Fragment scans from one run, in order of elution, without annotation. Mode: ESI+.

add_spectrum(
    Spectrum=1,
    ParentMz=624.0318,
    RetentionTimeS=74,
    mass=[393.969, 475.992, 477.988, 540.005, 558.015, 622.028],
    abundance=[4, 4, 6, 15, 4, 100]
)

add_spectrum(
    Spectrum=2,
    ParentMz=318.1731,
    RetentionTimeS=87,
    mass=[110.071, 111.074, 129.100, 130.085, 147.111, 164.119, 166.060, 167.080, 188.071, 195.074, 199.110, 209.139, 220.103, 223.153, 237.132, 251.151, 258.144, 306.186],
    abundance=[100, 21, 30, 35, 26, 34, 70, 21, 21, 21, 17, 26, 24, 32, 92, 30, 17, 17]
)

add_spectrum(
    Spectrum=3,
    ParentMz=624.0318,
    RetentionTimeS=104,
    mass=[477.988, 540.005, 558.016, 622.029],
    abundance=[5, 12, 4, 100]
)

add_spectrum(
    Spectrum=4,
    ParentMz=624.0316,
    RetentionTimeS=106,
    mass=[477.988, 540.004, 622.029],
    abundance=[6, 12, 100]
)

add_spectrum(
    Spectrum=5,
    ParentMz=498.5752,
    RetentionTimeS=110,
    mass=[102.051, 112.050, 135.031, 136.061, 152.056, 162.069, 173.109, 178.055, 185.127, 190.055, 250.127, 255.131, 288.040, 288.131, 306.040, 331.213, 348.060, 386.012],
    abundance=[10, 14, 13, 18, 100, 11, 11, 11, 10, 18, 10, 10, 15, 10, 12, 9, 14, 10]
)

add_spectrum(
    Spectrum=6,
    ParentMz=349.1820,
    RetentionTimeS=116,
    mass=[95.066, 112.045, 143.118, 144.083, 149.018, 152.055, 157.066, 167.081, 168.057, 188.084, 193.006, 193.927, 196.023, 204.853, 247.874, 287.863, 334.186, 349.182],
    abundance=[15, 11, 16, 11, 11, 15, 13, 11, 10, 11, 11, 12, 11, 11, 11, 13, 14, 100]
)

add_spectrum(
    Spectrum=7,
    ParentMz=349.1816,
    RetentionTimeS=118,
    mass=[103.053, 112.050, 120.060, 125.079, 129.065, 135.055, 136.076, 149.030, 159.093, 164.012, 194.077, 222.096, 224.216, 235.111, 251.080, 287.118, 318.126, 349.181],
    abundance=[17, 13, 12, 11, 11, 12, 11, 15, 11, 13, 13, 11, 13, 12, 12, 11, 14, 100]
)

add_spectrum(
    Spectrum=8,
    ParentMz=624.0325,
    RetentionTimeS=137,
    mass=[477.988, 540.005, 558.015, 622.029],
    abundance=[5, 14, 5, 100]
)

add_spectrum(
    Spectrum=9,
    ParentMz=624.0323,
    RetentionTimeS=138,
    mass=[477.988, 540.005, 558.015, 622.029],
    abundance=[6, 12, 5, 100]
)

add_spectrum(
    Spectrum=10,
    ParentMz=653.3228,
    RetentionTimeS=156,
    mass=[120.080, 136.063, 152.055, 158.090, 159.093, 160.077, 175.116, 217.083, 249.125, 259.108, 259.138, 276.171, 321.211, 350.169, 360.161, 360.188, 479.090, 653.325],
    abundance=[20, 24, 18, 9, 8, 12, 21, 9, 8, 11, 8, 9, 9, 9, 9, 15, 8, 100]
)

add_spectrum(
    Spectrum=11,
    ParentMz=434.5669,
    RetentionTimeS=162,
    mass=[102.056, 110.071, 129.101, 132.077, 132.100, 136.073, 142.086, 152.052, 157.100, 167.080, 171.108, 183.083, 185.092, 258.145, 267.105, 284.119, 313.185, 346.179],
    abundance=[24, 21, 100, 19, 22, 25, 18, 23, 22, 25, 24, 38, 42, 22, 19, 24, 18, 18]
)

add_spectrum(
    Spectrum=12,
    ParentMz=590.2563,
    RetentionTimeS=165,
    mass=[110.071, 129.067, 129.101, 136.087, 156.072, 167.116, 195.107, 199.072, 199.105, 212.098, 240.127, 242.152, 258.096, 303.141, 342.130, 438.191, 477.277, 516.248],
    abundance=[77, 21, 100, 21, 28, 28, 27, 25, 24, 26, 22, 21, 20, 32, 20, 25, 22, 24]
)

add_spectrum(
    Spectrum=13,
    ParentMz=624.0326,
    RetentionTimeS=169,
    mass=[477.988, 540.005, 622.029],
    abundance=[5, 13, 100]
)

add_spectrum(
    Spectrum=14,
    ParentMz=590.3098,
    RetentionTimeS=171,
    mass=[110.071, 129.101, 130.086, 147.113, 183.147, 195.079, 195.115, 203.099, 212.100, 213.084, 213.122, 216.134, 231.094, 240.133, 258.143, 313.190, 386.198, 442.227],
    abundance=[39, 100, 24, 19, 36, 18, 19, 29, 18, 18, 22, 19, 18, 28, 24, 19, 19, 20]
)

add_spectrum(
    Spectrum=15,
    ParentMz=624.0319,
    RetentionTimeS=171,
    mass=[477.986, 540.005, 622.029],
    abundance=[5, 13, 100]
)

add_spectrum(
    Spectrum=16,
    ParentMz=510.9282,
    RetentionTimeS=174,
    mass=[102.056, 110.073, 129.100, 133.061, 136.075, 152.054, 166.060, 169.102, 171.076, 171.112, 175.120, 188.106, 213.132, 216.102, 276.151, 334.116, 357.202, 488.277],
    abundance=[33, 60, 86, 34, 54, 100, 44, 36, 42, 51, 50, 45, 34, 39, 33, 35, 31, 37]
)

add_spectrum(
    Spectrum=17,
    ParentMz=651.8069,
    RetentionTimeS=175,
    mass=[110.070, 111.071, 155.079, 156.075, 166.058, 167.092, 175.116, 177.096, 181.107, 195.086, 209.101, 264.149, 312.157, 321.162, 349.164, 360.135, 407.202, 651.805],
    abundance=[100, 17, 17, 43, 14, 19, 14, 13, 37, 37, 30, 19, 14, 15, 22, 13, 13, 16]
)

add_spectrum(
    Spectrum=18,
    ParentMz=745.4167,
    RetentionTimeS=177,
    mass=[102.052, 110.070, 129.104, 130.054, 147.074, 187.123, 195.088, 243.138, 253.167, 399.236, 415.219, 470.304, 486.270, 499.297, 516.314, 617.352, 705.985, 745.418],
    abundance=[9, 16, 15, 10, 16, 13, 10, 10, 9, 9, 9, 10, 9, 9, 10, 18, 9, 100]
)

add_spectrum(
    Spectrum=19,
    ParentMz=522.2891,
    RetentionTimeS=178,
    mass=[110.071, 129.102, 141.102, 152.057, 157.100, 169.098, 184.101, 185.163, 201.120, 213.157, 233.068, 258.138, 297.153, 311.131, 328.107, 346.117, 409.172, 412.210],
    abundance=[45, 37, 27, 31, 23, 23, 20, 100, 19, 58, 21, 20, 20, 25, 27, 51, 25, 19]
)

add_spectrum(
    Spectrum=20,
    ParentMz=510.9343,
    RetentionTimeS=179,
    mass=[102.055, 110.070, 129.101, 136.075, 143.081, 158.089, 175.119, 188.100, 198.083, 209.103, 213.119, 240.097, 266.122, 269.128, 287.137, 304.162, 417.247, 488.281],
    abundance=[41, 67, 100, 82, 37, 28, 32, 48, 42, 27, 27, 30, 32, 28, 37, 26, 36, 32]
)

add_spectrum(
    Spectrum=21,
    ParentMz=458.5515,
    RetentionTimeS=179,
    mass=[102.054, 110.071, 119.049, 136.076, 157.131, 158.093, 166.059, 173.091, 175.117, 181.108, 192.076, 209.102, 210.103, 269.121, 280.139, 294.116, 304.160, 337.159],
    abundance=[17, 35, 15, 85, 21, 20, 30, 23, 53, 43, 33, 100, 16, 20, 28, 16, 19, 32]
)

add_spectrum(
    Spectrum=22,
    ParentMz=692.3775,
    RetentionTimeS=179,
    mass=[102.055, 129.103, 130.048, 141.100, 169.094, 213.087, 240.134, 241.078, 259.091, 275.202, 324.119, 342.127, 343.126, 360.137, 380.224, 413.165, 479.256, 622.029],
    abundance=[24, 33, 19, 32, 82, 36, 94, 33, 25, 19, 21, 100, 26, 34, 19, 44, 22, 18]
)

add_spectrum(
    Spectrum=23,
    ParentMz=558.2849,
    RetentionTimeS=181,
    mass=[129.101, 130.085, 140.073, 152.053, 157.100, 183.148, 185.091, 195.073, 201.123, 203.100, 213.092, 216.134, 240.095, 240.131, 241.078, 243.139, 258.144, 387.189],
    abundance=[100, 31, 43, 51, 36, 42, 43, 30, 30, 67, 34, 39, 41, 42, 35, 38, 59, 33]
)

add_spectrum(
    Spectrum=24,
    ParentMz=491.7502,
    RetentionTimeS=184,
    mass=[110.072, 129.102, 141.063, 156.076, 158.092, 159.076, 169.133, 171.114, 186.089, 187.072, 187.102, 195.082, 216.095, 227.113, 258.107, 285.152, 287.133, 326.179],
    abundance=[33, 45, 71, 100, 33, 74, 27, 25, 24, 42, 24, 23, 75, 44, 45, 25, 38, 27]
)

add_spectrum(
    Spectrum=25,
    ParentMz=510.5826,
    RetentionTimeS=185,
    mass=[110.071, 129.101, 136.075, 173.093, 175.117, 181.104, 209.104, 227.102, 266.123, 269.126, 304.159, 337.197, 365.194, 379.177, 417.245, 436.228, 488.283, 489.285],
    abundance=[70, 33, 100, 26, 58, 27, 26, 31, 35, 29, 30, 68, 35, 25, 41, 27, 63, 28]
)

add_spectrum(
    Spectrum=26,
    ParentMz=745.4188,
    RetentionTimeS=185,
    mass=[102.055, 110.071, 115.087, 156.077, 157.129, 201.122, 223.083, 225.124, 248.122, 253.163, 264.147, 399.234, 453.294, 482.267, 486.258, 600.362, 693.360, 745.421],
    abundance=[13, 9, 8, 8, 8, 7, 8, 9, 12, 11, 8, 23, 7, 7, 7, 7, 8, 100]
)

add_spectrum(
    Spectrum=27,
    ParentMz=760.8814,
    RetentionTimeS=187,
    mass=[110.070, 130.049, 141.101, 169.096, 213.085, 240.132, 241.081, 259.092, 342.128, 343.131, 360.139, 408.223, 413.166, 414.171, 431.173, 444.241, 545.800, 546.298],
    abundance=[17, 17, 21, 30, 28, 62, 37, 26, 100, 33, 30, 24, 77, 18, 25, 28, 26, 21]
)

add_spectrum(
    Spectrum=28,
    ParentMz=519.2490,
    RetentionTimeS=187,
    mass=[120.079, 129.064, 129.100, 136.075, 175.118, 181.095, 200.138, 213.121, 219.111, 223.107, 240.132, 258.103, 264.131, 265.119, 275.099, 457.240, 488.281, 489.275],
    abundance=[62, 35, 71, 100, 57, 26, 34, 43, 30, 29, 26, 29, 33, 52, 26, 32, 60, 29]
)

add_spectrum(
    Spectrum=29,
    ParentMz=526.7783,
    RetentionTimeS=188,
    mass=[129.101, 136.071, 143.082, 169.129, 171.110, 172.073, 181.058, 185.092, 187.142, 188.101, 195.111, 197.128, 199.069, 213.086, 225.122, 230.152, 240.133, 283.177],
    abundance=[100, 20, 35, 23, 38, 20, 24, 25, 52, 27, 27, 25, 22, 22, 20, 24, 22, 24]
)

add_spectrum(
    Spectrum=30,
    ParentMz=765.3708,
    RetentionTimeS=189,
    mass=[110.071, 157.096, 166.059, 175.118, 181.108, 209.102, 266.123, 337.196, 365.191, 408.235, 436.229, 488.282, 651.802, 652.306, 687.829, 715.841, 745.385, 765.369],
    abundance=[53, 15, 12, 34, 21, 29, 18, 26, 34, 16, 34, 15, 18, 24, 14, 13, 13, 100]
)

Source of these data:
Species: Homo sapiens
Acquired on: maXis
Preparation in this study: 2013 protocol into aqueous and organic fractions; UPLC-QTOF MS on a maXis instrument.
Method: aqueous extract, maXis
Material: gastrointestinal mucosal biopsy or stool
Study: Human dataset
Accession: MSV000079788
